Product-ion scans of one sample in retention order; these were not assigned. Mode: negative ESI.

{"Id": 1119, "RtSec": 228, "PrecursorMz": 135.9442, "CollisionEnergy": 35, "mz": [109.9410, 135.9442], "intensity": [999, 473]}

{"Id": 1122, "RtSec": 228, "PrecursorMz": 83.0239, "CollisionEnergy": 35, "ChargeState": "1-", "mz": [56.0004, 65.0133, 66.9580, 68.0004, 74.0529, 83.0239], "intensity": [7, 18, 37, 27, 6, 999]}

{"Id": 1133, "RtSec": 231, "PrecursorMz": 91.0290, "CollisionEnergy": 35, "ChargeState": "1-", "mz": [50.0024, 59.9661, 60.0659, 64.0055, 64.0180, 65.0133, 67.9271, 74.9896, 75.9610, 91.0290], "intensity": [437, 28, 10, 18, 61, 22, 12, 293, 17, 999]}

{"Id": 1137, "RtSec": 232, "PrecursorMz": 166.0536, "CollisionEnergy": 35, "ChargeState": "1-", "mz": [79.9562, 80.9640, 166.0536], "intensity": [514, 45, 999]}

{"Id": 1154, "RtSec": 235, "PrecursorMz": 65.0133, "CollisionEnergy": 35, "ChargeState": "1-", "mz": [64.0055, 65.0133], "intensity": [51, 999]}

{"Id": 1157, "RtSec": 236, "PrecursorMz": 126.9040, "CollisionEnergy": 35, "mz": [99.1216, 126.9040], "intensity": [5, 999]}

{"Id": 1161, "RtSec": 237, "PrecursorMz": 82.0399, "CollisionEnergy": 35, "mz": [61.9810, 64.0180, 65.9973, 66.0086, 82.0399], "intensity": [31, 39, 62, 231, 999]}

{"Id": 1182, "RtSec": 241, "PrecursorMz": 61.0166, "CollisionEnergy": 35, "mz": [60.9668, 60.9919], "intensity": [7, 999]}

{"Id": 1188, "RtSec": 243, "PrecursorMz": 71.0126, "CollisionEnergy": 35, "mz": [58.5928, 59.4007, 71.0127], "intensity": [24, 22, 999]}

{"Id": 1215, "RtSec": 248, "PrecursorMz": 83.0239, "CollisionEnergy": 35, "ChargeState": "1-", "mz": [65.0132, 65.9974, 66.9580, 68.0003, 83.0239], "intensity": [13, 8, 25, 15, 999]}

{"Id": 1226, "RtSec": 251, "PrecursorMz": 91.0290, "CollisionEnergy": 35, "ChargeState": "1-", "mz": [50.0024, 59.9661, 64.0054, 64.0180, 65.0132, 73.9665, 74.9896, 91.0290], "intensity": [401, 18, 13, 63, 18, 8, 193, 999]}

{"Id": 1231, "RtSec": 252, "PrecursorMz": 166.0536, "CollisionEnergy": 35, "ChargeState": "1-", "mz": [79.9562, 80.9640, 166.0535], "intensity": [519, 50, 999]}

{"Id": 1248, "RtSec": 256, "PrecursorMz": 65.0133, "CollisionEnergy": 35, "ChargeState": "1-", "mz": [64.0055, 65.0133], "intensity": [54, 999]}

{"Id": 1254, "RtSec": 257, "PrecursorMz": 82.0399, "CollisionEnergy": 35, "mz": [65.9972, 66.0086, 82.0399], "intensity": [41, 157, 999]}

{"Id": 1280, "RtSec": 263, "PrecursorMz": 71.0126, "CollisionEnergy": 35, "mz": [59.8009, 71.0126], "intensity": [13, 999]}

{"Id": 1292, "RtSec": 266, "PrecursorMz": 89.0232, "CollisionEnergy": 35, "mz": [62.0025, 71.0127, 86.0423, 89.0232], "intensity": [69, 49, 25, 999]}

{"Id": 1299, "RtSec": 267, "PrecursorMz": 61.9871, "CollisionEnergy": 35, "mz": [61.9615, 61.9872], "intensity": [5, 999]}

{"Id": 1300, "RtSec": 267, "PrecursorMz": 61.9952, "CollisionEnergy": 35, "mz": [61.9615, 61.9872], "intensity": [6, 999]}

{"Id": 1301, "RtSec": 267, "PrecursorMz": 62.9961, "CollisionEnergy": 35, "mz": [62.9962], "intensity": [999]}

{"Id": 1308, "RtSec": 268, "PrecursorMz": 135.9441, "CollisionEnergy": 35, "mz": [109.9410, 135.9442], "intensity": [999, 410]}

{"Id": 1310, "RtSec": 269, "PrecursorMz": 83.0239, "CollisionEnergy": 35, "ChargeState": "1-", "mz": [65.0134, 66.9580, 68.0004, 83.0239], "intensity": [16, 31, 15, 999]}

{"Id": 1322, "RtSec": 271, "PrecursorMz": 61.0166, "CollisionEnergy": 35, "mz": [60.9668, 60.9919, 61.0177], "intensity": [8, 999, 5]}

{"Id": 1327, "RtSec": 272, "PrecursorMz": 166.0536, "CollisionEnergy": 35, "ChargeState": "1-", "mz": [79.9562, 80.9640, 166.0536], "intensity": [484, 38, 999]}

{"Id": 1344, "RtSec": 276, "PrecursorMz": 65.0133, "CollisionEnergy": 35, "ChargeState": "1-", "mz": [63.0100, 65.0133], "intensity": [5, 999]}

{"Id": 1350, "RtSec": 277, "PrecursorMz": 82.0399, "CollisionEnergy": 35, "mz": [64.0180, 65.9973, 66.0086, 73.9202, 82.0399], "intensity": [30, 47, 165, 26, 999]}

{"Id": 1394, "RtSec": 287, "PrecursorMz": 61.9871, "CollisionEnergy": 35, "mz": [61.9872, 61.9951], "intensity": [999, 154]}

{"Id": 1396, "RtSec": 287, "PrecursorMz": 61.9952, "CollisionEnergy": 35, "mz": [61.9872, 61.9951], "intensity": [999, 151]}

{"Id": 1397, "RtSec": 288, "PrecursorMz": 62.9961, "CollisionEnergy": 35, "mz": [62.9961], "intensity": [999]}

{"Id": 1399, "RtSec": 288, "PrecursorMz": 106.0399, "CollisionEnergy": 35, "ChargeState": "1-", "mz": [64.0181, 65.0133, 79.0290, 106.0400], "intensity": [140, 167, 8, 999]}

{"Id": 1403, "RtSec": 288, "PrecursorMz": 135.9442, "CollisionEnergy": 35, "mz": [109.9409, 135.9441], "intensity": [999, 481]}

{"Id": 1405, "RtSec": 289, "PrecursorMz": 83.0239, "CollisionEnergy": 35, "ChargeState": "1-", "mz": [65.0133, 66.9581, 68.0005, 83.0239], "intensity": [12, 29, 12, 999]}

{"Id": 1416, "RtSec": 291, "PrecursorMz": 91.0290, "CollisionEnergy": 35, "mz": [50.0024, 53.0325, 55.0118, 59.9661, 64.0055, 64.0181, 65.0133, 74.9896, 91.0290], "intensity": [427, 12, 12, 46, 26, 64, 24, 344, 999]}

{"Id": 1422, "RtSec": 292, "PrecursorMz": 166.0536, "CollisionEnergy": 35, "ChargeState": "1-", "mz": [79.9562, 80.9640, 166.0536], "intensity": [496, 43, 999]}

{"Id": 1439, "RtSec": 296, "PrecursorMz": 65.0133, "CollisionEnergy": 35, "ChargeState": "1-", "mz": [64.0055, 65.0133], "intensity": [52, 999]}

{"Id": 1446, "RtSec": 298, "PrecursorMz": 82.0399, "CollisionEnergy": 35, "mz": [53.9303, 64.0180, 65.9974, 66.0085, 82.0399], "intensity": [27, 42, 54, 226, 999]}

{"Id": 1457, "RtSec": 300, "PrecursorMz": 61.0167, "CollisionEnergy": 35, "mz": [60.9668, 60.9919], "intensity": [6, 999]}

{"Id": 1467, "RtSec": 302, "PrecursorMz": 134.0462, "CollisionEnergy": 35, "mz": [65.0132, 65.9974, 68.0242, 91.0289, 92.0243, 107.0352, 118.0134, 131.1764, 134.0463], "intensity": [36, 9, 11, 8, 60, 247, 8, 9, 999]}

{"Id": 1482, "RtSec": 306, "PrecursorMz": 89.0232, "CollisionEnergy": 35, "mz": [62.0024, 70.0130, 70.9057, 71.0126, 87.0076, 89.0233], "intensity": [25, 8, 8, 49, 40, 999]}

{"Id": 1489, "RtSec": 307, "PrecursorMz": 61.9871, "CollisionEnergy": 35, "mz": [61.9871, 61.9951], "intensity": [999, 158]}

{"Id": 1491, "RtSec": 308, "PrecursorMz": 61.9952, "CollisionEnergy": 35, "mz": [61.9872, 61.9951], "intensity": [999, 161]}

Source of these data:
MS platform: Q Exactive
Preparation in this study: Particulate cells on PVDF filters extracted by mechanical and chemical disruption; pHILIC column (ZIC-pHILIC), ammonium carbonate gradient, Q Exactive HF Orbitrap, polarity switching, 60-900 m/z, resolution 60,000.
Run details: run type: pooled QC; method: data-dependent acquisition, negative mode, collision energy 35; material: Marine particulate matter; chromatography: HILIC; SeQuant ZIC- pHILIC (150 x 2.1mm,5um)
Data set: Homarine catabolism: Isotope-tracing metabolomics experiments for cruise TN397
